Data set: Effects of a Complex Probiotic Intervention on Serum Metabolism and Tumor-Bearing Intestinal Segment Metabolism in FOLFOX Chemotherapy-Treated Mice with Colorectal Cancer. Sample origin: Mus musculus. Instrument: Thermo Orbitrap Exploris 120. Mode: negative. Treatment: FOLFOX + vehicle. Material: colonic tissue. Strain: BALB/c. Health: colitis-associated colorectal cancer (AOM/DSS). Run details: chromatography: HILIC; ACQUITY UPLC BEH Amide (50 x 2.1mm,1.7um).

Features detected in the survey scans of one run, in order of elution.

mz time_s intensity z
145.050 36 7.1e5 -
912.523 36 6.9e5 -
1008.625 36 6.7e5 -
708.494 36 5.9e5 1
800.580 36 5.1e5 -
922.538 36 5.0e5 1
393.226 36 4.9e5 -
838.557 36 4.8e5 1
180.015 36 4.7e5 -
87.838 36 4.6e5 -
142.060 36 4.6e5 -
87.614 36 4.1e5 -
1124.749 36 3.8e5 -
1032.626 36 3.2e5 -
537.318 36 3.2e5 -
285.062 36 3.0e5 -
1006.603 36 2.8e5 -
718.478 36 2.8e5 -
189.112 36 2.4e5 -
201.149 36 2.4e5 -
183.102 36 2.0e5 -
169.086 36 1.6e5 -
155.020 37 1.3e6 -
1098.732 37 1.2e6 1
802.596 37 9.4e5 1
189.128 37 3.9e5 -
93.845 37 3.3e5 -
251.127 37 3.2e5 -
1004.594 37 3.0e5 -
93.621 37 2.8e5 -
201.112 37 1.9e5 -
233.117 38 1.1e6 1
85.171 38 1.1e6 -
339.056 38 1.0e6 -
896.525 38 9.6e5 1
300.038 38 7.8e5 -
90.731 38 6.6e5 -
1118.758 38 6.3e5 1
972.575 38 6.2e5 1
90.955 38 5.2e5 -
84.947 38 4.7e5 -
815.563 38 4.5e5 -
88.040 38 3.8e5 -
90.842 38 3.2e5 -
830.585 38 2.9e5 1
474.260 38 2.6e5 -
91.066 38 2.6e5 -
163.025 38 2.6e5 -
241.003 38 2.5e5 -
593.305 38 2.5e5 -
85.059 38 2.3e5 -
753.522 38 2.2e5 -
832.603 38 2.1e5 -
939.569 38 1.6e6 -
794.570 38 1.6e6 1
476.276 38 1.5e6 -
955.565 38 1.3e6 -
787.507 38 1.2e6 -
819.548 38 1.1e6 -
940.554 38 9.7e5 -
84.723 38 9.4e5 -
535.302 38 8.8e5 1
387.193 38 8.6e5 1
941.580 38 8.5e5 1
454.225 38 8.4e5 1
760.488 38 7.3e5 1
736.488 38 6.2e5 1
981.582 38 5.9e5 1
82.057 38 5.9e5 -
979.565 38 5.8e5 -
85.283 38 5.2e5 -
329.174 38 4.8e5 -
397.258 38 4.8e5 -
703.439 38 4.4e5 -
1114.728 38 4.3e5 1
694.479 38 4.2e5 -
84.835 38 4.0e5 -
1090.728 38 3.3e5 -
529.255 38 3.3e5 -
1142.758 38 3.1e5 -
964.547 38 3.0e5 -
672.495 38 2.9e5 -
696.494 38 2.6e5 -
501.298 38 2.5e5 -
82.168 38 2.5e5 -
977.548 38 2.4e5 -
332.266 38 2.3e5 -
716.519 39 1.2e6 1
179.034 39 1.1e6 -
804.610 39 1.1e6 1
948.580 39 7.9e5 1
329.232 39 7.8e5 -
481.255 39 6.0e5 -
416.227 39 5.4e5 -
479.276 39 5.2e5 -
974.590 39 4.5e5 1
101.060 39 4.4e5 -
980.553 39 4.1e5 -
505.255 39 3.2e5 -
540.242 39 2.4e5 -
82.281 39 2.3e5 -
140.035 39 2.3e5 -
105.979 39 2.2e5 -
256.076 39 2.2e5 -
495.272 39 2.0e5 -
306.251 39 1.8e5 -
87.840 39 1.5e5 -
929.549 40 1.4e6 1
821.561 40 1.2e6 -
814.557 40 9.6e5 -
931.569 40 8.5e5 -
946.562 40 8.0e5 1
933.585 40 7.2e5 -
383.242 40 6.8e5 -
966.579 40 4.2e5 1
125.060 40 3.7e5 -
712.489 40 3.2e5 -
891.568 40 2.8e5 -
990.585 40 2.6e5 -
976.605 40 2.5e5 -
257.175 40 2.4e5 -
393.132 40 1.7e5 -
112.954 40 1.4e5 -
157.086 40 6.3e5 -
905.550 40 6.1e5 -
263.043 40 5.2e5 -
579.290 40 4.7e5 -
932.558 40 4.3e5 -
804.568 40 3.4e5 1
890.540 40 2.5e5 -
184.061 40 2.1e5 -
312.071 40 2.0e5 -
688.490 40 1.7e5 -
95.952 40 1.7e5 -
525.232 41 1.4e6 1
133.050 41 1.0e6 -
268.030 41 9.2e5 -
820.555 41 5.8e5 -
119.036 41 4.6e5 -
350.144 41 2.9e5 -
302.062 41 1.8e5 -
225.112 42 9.9e5 -
381.124 42 7.0e5 -
439.232 42 6.7e5 -
180.033 42 5.8e5 -
822.566 42 5.6e5 -
418.108 42 5.0e5 -
934.575 42 4.5e5 -
795.545 42 4.4e5 1
494.273 42 4.4e5 -
793.535 42 4.1e5 1
472.290 42 3.5e5 -
294.045 42 3.2e5 -
512.305 42 3.2e5 -
518.274 42 2.9e5 -
907.572 42 2.8e5 -
318.129 42 2.8e5 -
470.274 42 2.1e5 -
306.082 42 2.1e5 -
802.555 42 2.1e5 -
415.305 42 1.9e5 -
683.302 42 1.7e5 -
163.112 42 1.7e5 -
315.082 42 1.2e6 -
151.061 42 1.1e6 -
930.572 42 6.5e5 -
255.581 42 6.2e5 -
401.082 42 4.9e5 -
367.098 42 4.0e5 -
698.313 42 3.6e5 -
700.331 42 3.5e5 -
380.045 42 3.4e5 -
484.217 42 2.7e5 -
341.011 42 1.9e5 -
190.050 42 1.6e5 -
947.599 43 8.6e5 -
949.614 43 7.5e5 1
846.576 43 6.5e5 -
847.578 43 6.1e5 -
844.564 43 5.6e5 -
416.154 43 3.9e5 -
923.596 43 3.6e5 1
915.539 43 3.6e5 -
921.582 43 3.0e5 -
146.024 43 2.7e5 -
906.572 43 2.7e5 -
314.017 43 2.6e5 -
354.081 43 2.6e5 -
932.542 43 2.6e5 -
872.594 43 2.5e5 -
904.557 43 2.2e5 -
72.017 43 1.9e5 -
125.900 43 1.7e5 -
305.086 43 1.5e5 -
747.298 43 1.3e5 -
250.056 44 1.5e6 1
172.024 44 1.3e6 -
543.242 44 1.1e6 1
162.040 44 8.1e5 -
260.040 44 6.4e5 -
